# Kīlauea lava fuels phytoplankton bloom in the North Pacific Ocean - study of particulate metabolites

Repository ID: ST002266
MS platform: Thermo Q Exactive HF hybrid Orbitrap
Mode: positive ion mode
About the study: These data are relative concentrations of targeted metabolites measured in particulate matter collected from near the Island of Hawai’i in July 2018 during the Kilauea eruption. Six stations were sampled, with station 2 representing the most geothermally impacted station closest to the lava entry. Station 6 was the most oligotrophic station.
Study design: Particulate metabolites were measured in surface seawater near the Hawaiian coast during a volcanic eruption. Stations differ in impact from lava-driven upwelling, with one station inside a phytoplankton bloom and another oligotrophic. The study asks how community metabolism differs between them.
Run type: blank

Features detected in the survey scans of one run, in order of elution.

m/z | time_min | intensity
159.9692 | 0.53 | 4.6e5
114.9718 | 0.53 | 4.2e5
189.9592 | 0.53 | 3.7e5
111.9848 | 0.53 | 3.6e5
122.0195 | 0.53 | 3.5e5
150.0143 | 0.53 | 3.2e5
165.9830 | 0.53 | 3.1e5
110.5221 | 0.53 | 3.1e5
137.9876 | 0.53 | 3.0e5
146.9614 | 0.53 | 3.0e5
121.9664 | 0.53 | 2.8e5
227.9829 | 0.53 | 2.5e5
152.9950 | 0.53 | 2.2e5
103.9560 | 0.53 | 1.5e5
97.5149 | 0.53 | 1.4e5
178.1227 | 0.53 | 1.3e5
214.0038 | 0.53 | 1.2e5
125.9613 | 0.53 | 7.1e4
167.9821 | 0.53 | 6.7e4
217.9540 | 0.53 | 6.6e4
207.9252 | 0.53 | 6.1e4
284.8538 | 0.53 | 3.6e4
90.9483 | 0.54 | 2.0e5
127.9669 | 0.54 | 7.7e4
222.1126 | 0.54 | 6.6e4
104.0711 | 0.54 | 6.2e4
122.0967 | 0.54 | 4.8e4
99.0111 | 0.54 | 3.8e4
97.0289 | 0.54 | 3.2e5
119.0688 | 0.54 | 1.6e5
151.9375 | 0.54 | 1.5e5
194.9382 | 0.54 | 4.3e4
214.0636 | 0.54 | 4.1e4
109.0230 | 0.55 | 1.9e5
96.0530 | 0.55 | 1.0e5
157.0860 | 0.55 | 9.1e4
237.9379 | 0.55 | 5.9e4
182.1361 | 0.55 | 5.7e4
293.9996 | 0.55 | 5.1e4
233.9669 | 0.55 | 4.8e4
171.1014 | 0.55 | 4.4e4
146.0386 | 0.55 | 4.3e4
371.1015 | 0.55 | 3.2e4
109.0481 | 0.55 | 3.1e4
96.0030 | 0.55 | 3.2e5
173.0303 | 0.55 | 2.6e5
111.0444 | 0.55 | 1.5e5
112.0761 | 0.55 | 5.2e4
123.0443 | 0.55 | 4.8e4
231.0192 | 0.55 | 4.6e4
286.9420 | 0.55 | 4.4e4
206.0257 | 0.55 | 3.7e4
99.0446 | 0.56 | 2.5e5
259.1477 | 0.56 | 1.2e5
198.0107 | 0.56 | 1.2e5
133.9681 | 0.56 | 1.1e5
174.9947 | 0.56 | 1.0e5
168.9607 | 0.56 | 6.5e4
110.5190 | 0.56 | 5.3e4
193.0385 | 0.56 | 4.8e4
200.0077 | 0.56 | 4.1e4
143.1068 | 0.56 | 5.4e5
127.0756 | 0.56 | 4.2e5
231.1163 | 0.56 | 2.6e5
141.0911 | 0.56 | 2.6e5
125.0599 | 0.56 | 2.2e5
213.9831 | 0.56 | 1.8e5
153.0911 | 0.56 | 1.7e5
196.0481 | 0.56 | 1.6e5
116.0709 | 0.56 | 1.5e5
171.1380 | 0.56 | 1.5e5
153.1275 | 0.56 | 1.5e5
119.0899 | 0.56 | 1.3e5
121.1015 | 0.56 | 1.1e5
223.0967 | 0.56 | 9.8e4
139.9823 | 0.56 | 9.6e4
155.9908 | 0.56 | 7.9e4
110.5207 | 0.56 | 7.7e4
260.9540 | 0.56 | 7.6e4
137.0962 | 0.56 | 7.3e4
163.1329 | 0.56 | 7.2e4
215.9800 | 0.56 | 6.9e4
183.9886 | 0.56 | 6.7e4
196.0170 | 0.56 | 5.8e4
209.1537 | 0.56 | 5.2e4
276.9133 | 0.56 | 5.1e4
149.0962 | 0.56 | 4.6e4
165.0912 | 0.56 | 4.5e4
161.0962 | 0.56 | 4.4e4
181.1224 | 0.56 | 4.0e4
185.1174 | 0.56 | 3.8e4
163.0521 | 0.56 | 3.5e4
230.0849 | 0.56 | 3.3e4
111.0808 | 0.57 | 5.1e5
113.0601 | 0.57 | 5.0e5
97.0653 | 0.57 | 4.8e5
94.0657 | 0.57 | 4.7e5
95.0190 | 0.57 | 4.0e5
125.0963 | 0.57 | 3.9e5
139.1118 | 0.57 | 3.6e5
114.0917 | 0.57 | 3.5e5
113.0965 | 0.57 | 3.5e5
95.0861 | 0.57 | 3.1e5
136.0217 | 0.57 | 2.9e5
109.1016 | 0.57 | 2.5e5
139.0755 | 0.57 | 2.3e5
210.0585 | 0.57 | 2.0e5
100.1126 | 0.57 | 2.0e5
157.1224 | 0.57 | 1.9e5
116.1073 | 0.57 | 1.4e5
109.0652 | 0.57 | 1.3e5
135.0806 | 0.57 | 1.3e5
107.0860 | 0.57 | 1.3e5
137.0598 | 0.57 | 1.2e5
185.1537 | 0.57 | 1.2e5
136.0758 | 0.57 | 9.5e4
149.0598 | 0.57 | 9.3e4
169.1224 | 0.57 | 7.7e4
151.0755 | 0.57 | 6.3e4
122.0370 | 0.57 | 5.9e4
163.0754 | 0.57 | 5.6e4
106.0655 | 0.57 | 5.6e4
167.1431 | 0.57 | 5.0e4
153.0547 | 0.57 | 4.7e4
102.0135 | 0.58 | 6.6e5
176.0135 | 0.58 | 6.0e5
171.0345 | 0.58 | 4.8e5
199.0296 | 0.58 | 4.0e5
177.0548 | 0.58 | 1.5e5
316.4364 | 0.59 | 6.4e5
341.4190 | 0.60 | 6.5e5
225.9771 | 0.60 | 5.9e5
351.9545 | 0.60 | 5.9e5
347.9169 | 0.60 | 5.8e5
265.9668 | 0.60 | 5.7e5
188.4881 | 0.60 | 5.6e5
299.9748 | 0.60 | 5.4e5
213.0010 | 0.60 | 5.4e5
188.9864 | 0.60 | 5.4e5
261.4615 | 0.60 | 4.8e5
311.6172 | 0.60 | 4.4e5
176.5242 | 0.60 | 5.9e5
141.9896 | 0.60 | 5.6e5
184.5309 | 0.60 | 5.6e5
258.9548 | 0.60 | 4.7e5
144.4724 | 0.61 | 6.0e5
241.4544 | 0.61 | 5.9e5
145.4889 | 0.61 | 5.2e5
161.5149 | 0.61 | 5.1e5
131.4980 | 0.61 | 6.5e5
134.0007 | 0.61 | 6.5e5
213.9692 | 0.61 | 6.3e5
242.9774 | 0.61 | 6.2e5
209.4463 | 0.61 | 6.1e5
148.4919 | 0.61 | 6.0e5
408.9197 | 0.61 | 5.7e5
307.9063 | 0.61 | 5.6e5
216.4715 | 0.61 | 5.4e5
245.9901 | 0.61 | 5.4e5
118.4732 | 0.61 | 5.1e5
122.0603 | 0.61 | 4.4e5
294.9634 | 0.61 | 4.3e5
403.9086 | 0.62 | 6.6e5
275.4418 | 0.62 | 6.5e5
156.9968 | 0.62 | 6.3e5
388.9298 | 0.62 | 6.2e5
360.4413 | 0.62 | 6.0e5
300.4728 | 0.62 | 6.3e5
231.5171 | 0.62 | 5.3e5
239.0337 | 0.62 | 5.0e5
169.5638 | 0.63 | 5.1e5
174.0248 | 0.63 | 6.1e5
216.9397 | 0.65 | 5.6e5
185.9419 | 0.65 | 5.4e5
326.8229 | 0.65 | 5.5e5
320.7885 | 0.65 | 5.3e5
246.8523 | 0.65 | 5.0e5
235.8688 | 0.65 | 4.7e5
298.7763 | 0.65 | 4.5e5
306.8079 | 0.65 | 4.0e5
310.8453 | 0.66 | 6.6e5
480.6414 | 0.66 | 6.0e5
662.5050 | 0.66 | 5.4e5
328.8201 | 0.66 | 5.0e5
364.7665 | 0.66 | 5.0e5
714.4723 | 0.66 | 4.8e5
436.7057 | 0.66 | 4.7e5
538.6000 | 0.66 | 4.1e5
580.5812 | 0.66 | 4.0e5
426.7627 | 0.66 | 3.6e5
708.4806 | 0.66 | 3.5e5
828.4354 | 0.66 | 6.6e5
399.7069 | 0.66 | 6.5e5
720.4632 | 0.66 | 6.2e5
389.7214 | 0.66 | 6.1e5
538.6426 | 0.66 | 6.0e5
820.4038 | 0.66 | 5.7e5
650.5658 | 0.66 | 5.6e5
532.6079 | 0.66 | 5.5e5
710.5213 | 0.66 | 5.5e5
